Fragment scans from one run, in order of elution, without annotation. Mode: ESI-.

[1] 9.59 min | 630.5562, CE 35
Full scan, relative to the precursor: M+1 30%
peak_mz   Int.
281.9443  999
333.3311  872
338.0589  844
135.1397  793

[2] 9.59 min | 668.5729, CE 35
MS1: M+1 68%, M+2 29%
peak_mz   Int.
624.5908  999
634.5758  560
365.2356  393
271.1492  364
212.1339  349
99.0903   345
92.9671   330
299.9934  329

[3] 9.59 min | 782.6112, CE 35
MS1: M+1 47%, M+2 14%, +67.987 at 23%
peak_mz   Int.
112.9848  999
353.2431  277
762.4229  277
225.8416  271
254.0838  267
247.2395  254
412.7183  250
163.0631  234
115.0748  173
108.9823  141

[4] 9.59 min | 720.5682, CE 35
peak_mz   Int.
674.5582  999
112.9857  487
306.2081  296
288.1972  294
628.5266  137
203.8365  124
123.0533  122
329.7101  102
145.0042  98
420.0810  89

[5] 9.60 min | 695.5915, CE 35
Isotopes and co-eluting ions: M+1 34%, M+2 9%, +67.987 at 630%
peak_mz   Int.
631.5206  999
303.2674  982
311.9905  892
633.0106  881
87.0378   789

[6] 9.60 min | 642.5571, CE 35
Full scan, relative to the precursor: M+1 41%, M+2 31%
peak_mz   Int.
596.3703  999
464.2733  847
506.3208  830
642.5604  382
91.1213   194
118.0993  186
268.8555  184
614.8082  171
114.9554  168
123.9012  161

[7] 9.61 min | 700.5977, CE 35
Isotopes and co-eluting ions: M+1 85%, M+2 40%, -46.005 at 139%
peak_mz   Int.
700.6003  999
654.4431  456
371.9396  375
333.2880  371
167.0765  365
277.1658  345
404.4490  342
259.8566  316

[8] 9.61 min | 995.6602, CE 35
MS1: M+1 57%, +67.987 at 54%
peak_mz   Int.
112.9848  999
799.6671  668
948.9521  250
352.3425  215
839.7706  215
803.1238  214
180.9717  200
239.7976  198
226.0987  186
195.8636  182

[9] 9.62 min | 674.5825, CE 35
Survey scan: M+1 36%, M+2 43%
peak_mz   Int.
674.5781  999
208.0711  523
303.8997  519
296.0271  516
361.8084  503
181.1392  501
99.8681   497
324.3826  497
308.2148  459

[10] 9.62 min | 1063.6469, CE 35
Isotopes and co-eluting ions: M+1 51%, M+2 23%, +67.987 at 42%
peak_mz   Int.
112.9847  999
635.8318  486
862.7333  433
723.1974  425
1017.9344 400
265.8574  368
353.4308  366
146.1386  292
108.0883  291

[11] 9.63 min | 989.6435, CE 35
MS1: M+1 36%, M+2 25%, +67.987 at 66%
peak_mz   Int.
174.9549  999
943.7835  400
146.9602  296
778.6690  132
941.3468  122
866.7978  122
963.5292  111
246.1860  103
398.9669  100
233.7650  94

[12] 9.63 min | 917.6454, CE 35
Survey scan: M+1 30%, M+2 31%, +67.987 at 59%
peak_mz   Int.
799.6661  999
643.7550  400
366.3345  360
781.5397  355
369.8316  353
279.0027  336
102.9562  312
345.8188  296
137.8596  257
166.0791  253

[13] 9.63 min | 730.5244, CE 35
peak_mz   Int.
558.4123  999
462.2875  673
684.4352  581
552.3385  551
730.5296  405
594.3854  364
261.1321  139
375.2394  97
480.2965  68
158.9752  60

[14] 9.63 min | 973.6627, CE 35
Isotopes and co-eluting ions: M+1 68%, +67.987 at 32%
peak_mz   Int.
795.5609  999
777.5489  363
909.6441  186
794.5568  180
604.6733  162
230.9269  145
408.2781  145
707.4551  143
181.1708  139
236.9969  134

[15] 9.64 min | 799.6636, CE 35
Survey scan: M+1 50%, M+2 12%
peak_mz   Int.
753.5007  999
307.7604  820
359.4359  740
196.2241  713
492.3239  672
548.4004  668
257.1698  665
190.0378  626
243.2390  612
208.2135  593

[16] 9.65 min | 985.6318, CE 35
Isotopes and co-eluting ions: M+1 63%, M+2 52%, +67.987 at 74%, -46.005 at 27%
peak_mz   Int.
836.5129  999
689.4957  860
896.5353  837
626.5357  804
286.2168  745
152.9669  653
102.9560  613

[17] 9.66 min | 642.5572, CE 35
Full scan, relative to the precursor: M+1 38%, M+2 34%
peak_mz   Int.
596.3697  999
506.3204  695
464.2738  642
463.2707  417
400.0071  147
113.8989  130
468.4363  127
132.9145  119
188.1185  112
121.9561  108

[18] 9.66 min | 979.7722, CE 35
peak_mz   Int.
933.6663  999
370.0706  208
778.3107  206
542.9883  194
927.1782  193
355.3089  192
306.3643  174
136.9313  172
113.9758  142
120.8469  137

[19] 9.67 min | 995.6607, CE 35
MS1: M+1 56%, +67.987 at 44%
peak_mz   Int.
112.9848  999
799.6669  828
180.9724  205
168.0419  118
572.8808  104
745.4851  100
277.9926  97
257.0989  94
165.8964  83
191.2457  82

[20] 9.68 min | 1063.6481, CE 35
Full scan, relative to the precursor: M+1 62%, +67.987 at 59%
peak_mz   Int.
112.9850  999
248.9592  476
756.1952  345
1058.0203 316
959.7350  312
313.3274  266
285.3215  262
262.9631  259
154.8700  237
128.8864  187

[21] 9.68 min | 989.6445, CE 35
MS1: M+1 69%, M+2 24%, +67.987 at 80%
peak_mz   Int.
174.9549  999
943.7830  616
146.9603  259
515.1484  171
123.1123  145
466.4592  140
284.8063  132
573.0956  123
426.2298  118
422.4171  117

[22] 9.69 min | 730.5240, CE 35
peak_mz   Int.
684.4355  999
558.4126  865
462.2876  801
552.3384  727
594.3851  511
261.1324  127
375.2387  102
447.2795  92
684.6398  87
554.3150  86

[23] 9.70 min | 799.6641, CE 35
peak_mz   Int.
678.6855  999
670.8554  983
627.2490  857
254.8273  804
179.1567  786
238.8332  763
285.7573  759
677.4190  738
186.1855  662
129.9018  562

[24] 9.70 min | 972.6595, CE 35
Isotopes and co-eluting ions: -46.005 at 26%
peak_mz   Int.
795.5604  999
777.5500  547
909.6414  325
574.2733  148
536.1625  145
214.7608  116
150.8674  112
140.9612  85

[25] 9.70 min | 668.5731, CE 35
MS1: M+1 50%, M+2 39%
peak_mz   Int.
668.5757  999
586.5132  594
345.9925  533
112.9853  511
90.0006   501
222.0490  470

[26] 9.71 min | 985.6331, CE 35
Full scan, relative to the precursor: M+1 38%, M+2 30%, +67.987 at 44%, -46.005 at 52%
peak_mz   Int.
445.5006  999
634.6749  923
246.0039  883
152.1140  793
102.9562  576
99.9876   525

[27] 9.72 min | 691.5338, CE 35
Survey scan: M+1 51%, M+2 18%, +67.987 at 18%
peak_mz   Int.
646.5309  999
628.5201  810
646.6086  77
390.3730  23
375.2405  21
499.8883  21
396.3239  20
166.9911  19
324.3629  19
362.0296  18

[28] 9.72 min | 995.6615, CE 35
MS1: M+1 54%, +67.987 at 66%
peak_mz   Int.
112.9848  999
799.6630  975
606.7798  469
399.9703  445
810.6262  430
396.6518  429
381.2397  415
134.9711  387
301.2631  382
559.3956  379

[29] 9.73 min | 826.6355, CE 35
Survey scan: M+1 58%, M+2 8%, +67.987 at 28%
peak_mz   Int.
112.9848  999
712.6422  594
780.5339  234
247.9690  222
306.6859  205
166.1144  204
259.2370  170
236.7934  165
157.9505  160
193.1688  154

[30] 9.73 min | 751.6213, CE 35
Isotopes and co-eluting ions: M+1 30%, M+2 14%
peak_mz   Int.
713.6463  999
705.4948  354
751.6182  213
112.9848  143
715.6536  87
388.3049  86
374.2892  84
496.3703  68
420.4296  61
551.9056  59

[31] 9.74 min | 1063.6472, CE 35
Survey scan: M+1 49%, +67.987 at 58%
peak_mz   Int.
915.2281  999
246.8868  887
112.9849  884
177.1079  856
140.9022  718
128.8510  692

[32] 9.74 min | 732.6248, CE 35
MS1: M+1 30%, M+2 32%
peak_mz   Int.
686.4323  999
696.6492  864
732.6232  744
554.3333  513
596.3798  511
595.3853  261
464.2830  253
462.2857  221
634.4611  204
723.1978  181

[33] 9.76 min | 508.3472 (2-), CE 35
peak_mz   Int.
304.9121  999
174.9549  493
173.4034  295
147.3135  173
372.8990  130
147.3233  81
173.4128  80
147.3044  71
147.2942  66
147.3325  57

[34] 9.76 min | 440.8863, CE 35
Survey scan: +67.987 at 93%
peak_mz   Int.
174.9551  999
304.9122  769
146.9603  275
404.0005  60
69.8788   56
287.0921  56
122.1365  54
76.8776   51
67.9808   51

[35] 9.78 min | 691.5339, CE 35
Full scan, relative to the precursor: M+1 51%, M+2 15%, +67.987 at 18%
peak_mz   Int.
646.5310  999
628.5203  766
646.6108  311
390.3716  79
237.2212  40
391.2328  25
347.3296  23
202.8766  22
488.9836  22
409.1095  21

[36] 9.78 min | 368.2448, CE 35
peak_mz   Int.
324.0916  999
224.0759  569
296.0966  555
122.9222  275
71.0947   261
183.0501  216
223.0785  215
74.0289   186

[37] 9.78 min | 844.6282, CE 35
peak_mz   Int.
484.6697  999
354.3112  958
799.1307  923
455.2594  842
312.8425  823
277.1362  786
182.9980  779
171.0840  723
135.0505  694
128.8815  592

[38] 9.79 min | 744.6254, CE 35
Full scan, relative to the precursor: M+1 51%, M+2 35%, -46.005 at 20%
peak_mz   Int.
744.6242  999
708.6469  558
404.7644  154
374.2905  142
292.9989  125
254.1133  122

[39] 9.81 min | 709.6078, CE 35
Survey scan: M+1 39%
peak_mz   Int.
112.9856  999
160.9930  441
178.8340  434
323.7333  379

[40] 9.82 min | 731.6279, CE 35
peak_mz   Int.
685.4389  999
553.3403  739
463.2905  710
462.2872  437
595.3887  425
646.6166  286
84.0091   266
552.3362  143
99.8895   96
84.0065   90

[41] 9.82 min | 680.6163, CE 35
peak_mz   Int.
231.1220  999
123.1064  911
501.9447  885
281.6959  877
462.8501  873
94.0306   870
273.0705  826
257.8888  786
345.8339  785

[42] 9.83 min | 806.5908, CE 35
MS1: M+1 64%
peak_mz   Int.
628.5199  999
760.6160  564
158.9744  306
627.5174  254
100.9329  225
115.9199  191
610.5095  35
742.6054  34
759.6126  14
609.5074  14

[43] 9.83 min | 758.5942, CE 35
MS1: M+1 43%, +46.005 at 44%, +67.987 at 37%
peak_mz   Int.
110.9750  999
712.4583  132
509.8220  102
661.6349  90
536.8049  85
139.1340  81
523.1652  81
245.2636  80
263.9406  76
141.1060  63

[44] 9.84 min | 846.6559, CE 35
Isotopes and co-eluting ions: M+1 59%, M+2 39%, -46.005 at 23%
peak_mz   Int.
846.6549  999
800.6664  228
810.6761  211
449.9514  182
638.7037  162
122.9416  151
253.1711  135
285.1534  125
221.8086  119
172.9725  112

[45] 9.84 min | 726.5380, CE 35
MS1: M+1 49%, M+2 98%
peak_mz   Int.
112.9857  999
89.8949   317
499.0173  311
267.2481  305
432.1997  291
136.8962  258
147.0019  245

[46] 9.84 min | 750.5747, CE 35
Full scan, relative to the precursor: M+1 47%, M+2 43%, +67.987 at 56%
peak_mz   Int.
102.9561  999
660.9228  214
404.6587  184
182.1375  178
184.8720  161

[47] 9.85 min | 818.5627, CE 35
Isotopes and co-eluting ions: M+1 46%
peak_mz   Int.
102.9560  999
197.9879  398
219.9228  353
140.9470  310
106.9264  228

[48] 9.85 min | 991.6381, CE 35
peak_mz   Int.
455.9622  999
866.6001  827
112.9848  764
579.1328  713
166.8231  604
150.8104  572
145.0532  521
131.9136  508
125.9085  493
101.1171  482

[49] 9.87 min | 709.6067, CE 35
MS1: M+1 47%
peak_mz   Int.
173.4077  999
108.3852  99
271.5767  82
255.5106  81
393.6604  80
276.6544  77
212.2068  73

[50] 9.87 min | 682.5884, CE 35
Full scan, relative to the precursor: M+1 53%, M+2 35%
peak_mz   Int.
682.5856  999
475.4514  219
604.1569  197
589.5140  183
326.3105  178
426.3912  174
324.2330  173
193.2441  165
160.9401  163
114.9191  159

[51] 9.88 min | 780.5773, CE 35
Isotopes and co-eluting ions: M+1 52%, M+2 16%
peak_mz   Int.
158.9745  999
100.9329  693
115.9199  424
304.9105  64
723.9650  46
421.4109  44
697.6767  40
269.0805  37
264.9273  37
164.9449  36

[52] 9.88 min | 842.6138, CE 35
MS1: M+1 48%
peak_mz   Int.
158.9744  999
100.9329  671
796.5563  599
115.9199  427
778.5447  280
706.5002  194
750.6086  162
313.1737  105
258.8941  100
254.2645  97

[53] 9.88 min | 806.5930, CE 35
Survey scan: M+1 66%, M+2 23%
peak_mz   Int.
628.5201  999
760.6163  540
158.9745  281
627.5178  251
100.9329  241
115.9200  166
610.5110  31
742.6060  25
670.5686  12
609.5078  11

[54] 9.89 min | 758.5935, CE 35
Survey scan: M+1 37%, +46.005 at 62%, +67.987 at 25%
peak_mz   Int.
110.9749  999
622.4064  145
712.4546  140
234.1802  129
645.6564  128
339.0639  125
630.3672  123
626.0751  123
173.1711  114
244.7895  109

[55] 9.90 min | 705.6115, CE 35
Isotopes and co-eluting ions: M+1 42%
peak_mz   Int.
620.6011  999
84.0090   876
364.3594  398
531.7986  302
501.0194  301
213.8501  271
500.9638  270
485.9680  254
84.0064   249
310.8695  249

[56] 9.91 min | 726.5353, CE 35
peak_mz   Int.
173.4040  999
112.9856  340
104.9538  128
158.3566  88
161.3640  80
177.3872  78
198.7862  74
242.7062  72
390.4876  70
110.3990  67

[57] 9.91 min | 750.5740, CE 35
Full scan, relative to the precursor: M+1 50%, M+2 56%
peak_mz   Int.
102.9562  999
622.6301  751
267.8557  690
537.6448  678
439.3290  656
275.3277  611
181.8303  556
147.1805  555
204.9542  516
128.8974  464

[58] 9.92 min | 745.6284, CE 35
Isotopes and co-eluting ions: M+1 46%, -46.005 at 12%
peak_mz   Int.
527.6029  999
594.3439  943
573.9613  941
469.4736  913
558.9186  847
157.0471  707
172.0574  681

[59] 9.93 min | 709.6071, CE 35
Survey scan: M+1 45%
peak_mz   Int.
112.9855  999
663.6231  744
408.3017  721
518.3688  702
413.2960  659
358.8444  655
139.1477  643
291.1028  624
342.9398  612

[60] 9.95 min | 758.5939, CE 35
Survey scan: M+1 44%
peak_mz   Int.
110.9750  999
712.4556  533
580.3588  277
648.7505  242
688.0888  216
528.2137  206
238.0171  201
387.4684  196
338.7097  195
173.8260  171

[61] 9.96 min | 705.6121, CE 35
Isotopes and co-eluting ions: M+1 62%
peak_mz   Int.
173.4016  999
173.4111  623
84.0091   186
227.3801  124
199.3991  119
132.1499  113
145.2924  112

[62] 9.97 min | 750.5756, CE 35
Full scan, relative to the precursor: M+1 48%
peak_mz   Int.
102.9561  999
685.7318  728
316.7855  637
170.1647  601
136.1299  563

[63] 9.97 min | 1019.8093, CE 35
peak_mz   Int.
825.5162  999
758.9952  901
365.6844  853
403.2984  809
397.9817  773
655.1340  769
215.9572  653
111.0326  515

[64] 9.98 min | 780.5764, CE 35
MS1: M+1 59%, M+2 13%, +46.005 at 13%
peak_mz   Int.
158.9744  999
100.9329  693
115.9199  507
304.9120  152
572.3410  141
702.9708  128
734.9276  128
727.3413  126
378.2269  121
150.1508  117

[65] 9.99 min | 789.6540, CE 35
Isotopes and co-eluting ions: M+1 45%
peak_mz   Int.
412.1286  999
748.7063  941
301.7712  861
389.9089  835
225.9764  761
219.1006  733
115.8464  592
96.1177   477

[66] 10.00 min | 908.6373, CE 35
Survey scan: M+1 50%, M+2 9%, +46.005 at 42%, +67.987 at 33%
peak_mz   Int.
112.9848  999
726.6576  330
180.9719  206
402.3220  71
443.9079  64
456.7332  63
382.8580  58
254.1796  56
342.2591  54
484.7060  54

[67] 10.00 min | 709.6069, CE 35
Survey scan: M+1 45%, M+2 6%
peak_mz   Int.
112.9854  999
452.4856  626
636.8074  593
466.7213  586
190.0480  586
100.0722  558
160.8347  541

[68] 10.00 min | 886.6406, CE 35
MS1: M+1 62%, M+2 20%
peak_mz   Int.
158.9744  999
100.9329  852
115.9199  383
324.1096  105
400.4000  95
434.1501  93
287.7992  91

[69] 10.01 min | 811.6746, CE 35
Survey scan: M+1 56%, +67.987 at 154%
peak_mz   Int.
726.6584  999
402.3210  182
250.2110  92
652.1182  88
626.0640  80
122.9737  68
254.0457  63
138.1696  55
158.8857  52
143.9535  52

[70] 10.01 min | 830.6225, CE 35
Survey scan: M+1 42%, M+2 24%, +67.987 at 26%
peak_mz   Int.
102.9561  999
794.5601  387
268.9951  293
271.9998  252
323.0559  231
175.2279  221
491.1100  215
173.1720  197
267.2901  191
138.8775  184

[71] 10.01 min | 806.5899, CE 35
peak_mz   Int.
628.5197  999
760.6160  570
627.5173  279
100.9326  45
158.9741  44
610.5086  34
742.6061  27
115.9196  24
730.5709  13
609.5076  13

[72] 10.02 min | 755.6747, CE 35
peak_mz   Int.
577.3574  999
709.4545  836
619.4044  501
709.6453  133
485.6707  101
577.3131  95
471.3294  94
723.9949  92
429.0342  92
123.0908  91

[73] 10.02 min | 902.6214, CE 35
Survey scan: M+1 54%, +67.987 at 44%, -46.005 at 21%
peak_mz   Int.
174.9548  999
146.9601  775
810.6101  323
549.0524  236
681.2004  221
378.0290  190
211.0745  174
141.1594  169
155.0519  164
104.9169  131

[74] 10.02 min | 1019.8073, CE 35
peak_mz   Int.
802.5313  999
774.4152  965
283.8592  923
296.9205  809
227.8576  809
123.0039  805
134.1711  627
102.0157  503
112.0860  469

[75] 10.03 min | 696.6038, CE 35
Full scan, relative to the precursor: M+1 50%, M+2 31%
peak_mz   Int.
173.4069  999
147.3156  536
147.3051  368
650.6325  296
147.3246  241
147.2963  161
147.2858  154
218.5165  143
159.3992  141
144.7859  126

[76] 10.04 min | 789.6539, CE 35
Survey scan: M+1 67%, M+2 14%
peak_mz   Int.
307.7771  999
326.7369  989
763.6893  872
510.1800  856
273.0178  836
190.0443  764
220.7762  764
355.3186  702
136.0090  673
118.0981  628

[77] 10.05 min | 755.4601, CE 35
peak_mz   Int.
709.4543  999
577.3578  880
619.4046  495
617.2229  97
244.8649  93
274.3140  92
672.4580  90
552.5251  89
179.9487  81
105.9964  71

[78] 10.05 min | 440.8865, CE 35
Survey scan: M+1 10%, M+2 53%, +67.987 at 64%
peak_mz   Int.
174.9551  999
304.9123  824
146.9604  353
321.8810  63
385.9780  58
112.0371  58
322.7885  53
73.0475   51
201.9632  51
172.8921  50

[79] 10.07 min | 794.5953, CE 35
peak_mz   Int.
100.9330  999
158.9744  752
642.0260  547
441.2881  523
496.7998  517
415.2923  495
297.3101  492
262.2026  478
443.7585  473
115.9196  452

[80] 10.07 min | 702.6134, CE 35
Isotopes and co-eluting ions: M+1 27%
peak_mz   Int.
524.4215  999
533.8972  923
105.0593  919
243.2145  896
100.8580  871
300.1621  863
304.9146  862
406.2983  823

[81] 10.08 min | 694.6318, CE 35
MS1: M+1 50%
peak_mz   Int.
650.6306  999
398.3358  300
252.7266  275
681.2892  273
199.0829  231

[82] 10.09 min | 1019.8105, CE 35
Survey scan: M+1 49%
peak_mz   Int.
193.8893  999
171.8212  904
388.3784  841
154.8753  660
171.9449  647
104.0297  500

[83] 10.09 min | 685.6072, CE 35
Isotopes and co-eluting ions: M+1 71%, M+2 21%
peak_mz   Int.
507.3182  999
639.4139  603
505.3200  287
112.9846  224
639.5597  202
275.1649  193
389.1651  193
99.9204   191
552.0334  186
231.7913  182

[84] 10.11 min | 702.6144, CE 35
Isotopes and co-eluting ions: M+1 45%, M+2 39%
peak_mz   Int.
255.2158  999
611.5842  443
268.3050  399
525.7924  397
328.9369  390
532.8773  390
360.2675  366
471.4286  350

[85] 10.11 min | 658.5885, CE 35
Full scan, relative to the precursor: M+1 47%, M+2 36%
peak_mz   Int.
482.2974  999
614.3928  984
481.2967  405
480.2962  360
125.0655  211
323.1064  208
193.1872  208
239.8399  190
306.7267  185
341.9570  180

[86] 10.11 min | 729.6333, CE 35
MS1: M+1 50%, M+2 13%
peak_mz   Int.
173.4099  999
173.4005  688
683.6360  218
105.4078  153
129.3336  144
668.6284  141
135.5678  127
98.2748   122
204.9939  121

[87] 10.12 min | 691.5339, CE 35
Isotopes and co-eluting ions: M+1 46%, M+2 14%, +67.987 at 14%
peak_mz   Int.
646.5314  999
628.5205  716
646.6108  232
616.6021  43
392.3868  33
122.8886  27
133.9388  27
624.6143  25
387.9932  25
385.0713  24

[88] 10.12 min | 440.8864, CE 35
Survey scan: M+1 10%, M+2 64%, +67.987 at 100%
peak_mz   Int.
174.9551  999
304.9123  840
146.9602  379
140.0301  65
183.0171  65
156.0177  62
190.2406  61
205.9824  59
275.0549  57

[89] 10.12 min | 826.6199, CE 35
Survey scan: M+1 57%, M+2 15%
peak_mz   Int.
158.9744  999
100.9329  892
115.9199  505
780.5338  99
731.2672  93
725.3637  85
164.0662  61
110.0488  54
122.9667  50
99.9251   49

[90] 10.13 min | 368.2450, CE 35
peak_mz   Int.
324.0917  999
296.0970  984
224.0764  602
199.0445  564
216.8869  385
318.2442  366
98.9942   357
229.7906  357
228.1906  336
189.1187  333

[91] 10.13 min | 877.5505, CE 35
peak_mz   Int.
699.5576  999
831.6537  789
741.6047  767
158.9745  91
100.9329  72
609.5065  70
627.5170  57
115.9202  32
741.5258  26
741.6810  25

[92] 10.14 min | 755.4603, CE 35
peak_mz   Int.
577.3571  999
709.4540  792
619.4054  329
578.4800  111
454.4956  103
666.5887  89
461.3767  87
208.2575  78
213.7894  76
114.9867  66

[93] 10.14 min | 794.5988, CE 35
peak_mz   Int.
158.9743  999
100.9328  619
386.4366  356
454.5500  355
608.6477  303
240.1722  290
283.2757  269
139.1008  228
120.1499  227
116.0832  180

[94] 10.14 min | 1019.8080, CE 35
peak_mz   Int.
173.4039  999
173.4133  128
511.5539  72
290.3983  66
203.7533  56
185.7350  54
138.1320  54
160.2375  53
163.2727  53
155.6314  51

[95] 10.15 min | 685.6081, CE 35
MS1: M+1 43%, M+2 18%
peak_mz   Int.
507.3163  999
639.4145  384
506.3185  373
112.9849  271
505.3163  255
253.2811  245
239.8141  200
317.6732  197
533.7322  185
269.7756  174

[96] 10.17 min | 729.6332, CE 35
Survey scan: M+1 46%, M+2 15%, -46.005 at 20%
peak_mz   Int.
638.9583  999
571.9545  906
128.9148  858
505.2153  856
688.7786  819
597.4944  767

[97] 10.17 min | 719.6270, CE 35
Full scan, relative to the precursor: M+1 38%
peak_mz   Int.
673.5650  999
627.5230  751
655.5540  235
634.6177  233
673.3607  172
586.9147  152
129.0192  149
356.3543  144
244.0743  141
174.9554  141

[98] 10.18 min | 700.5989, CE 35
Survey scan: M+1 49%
peak_mz   Int.
700.6042  999
664.6269  846
522.3459  191
352.3266  172
167.2144  164
177.1722  152

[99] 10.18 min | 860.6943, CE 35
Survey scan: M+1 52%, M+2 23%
peak_mz   Int.
814.6889  999
296.2575  124
254.2470  100
796.6805  45
455.3870  37
467.3853  30
322.2722  22
326.2675  17
336.1339  17
181.9505  14

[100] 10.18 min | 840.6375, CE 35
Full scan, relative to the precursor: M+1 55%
peak_mz   Int.
455.3405  999
794.5569  523
776.5455  153
338.2832  52
687.4856  43
116.0496  38
112.9849  35
807.3540  30
482.9010  23
701.1125  23

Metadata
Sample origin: Homo sapiens
MS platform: Obitrap ID-X Tribrid
Run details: method: HILIC, negative ESI, metabolomics; material: tibial bone; clinical group: deceased body donor; decomposition stage: Skeletonised; time: 834 days post-mortem
Title: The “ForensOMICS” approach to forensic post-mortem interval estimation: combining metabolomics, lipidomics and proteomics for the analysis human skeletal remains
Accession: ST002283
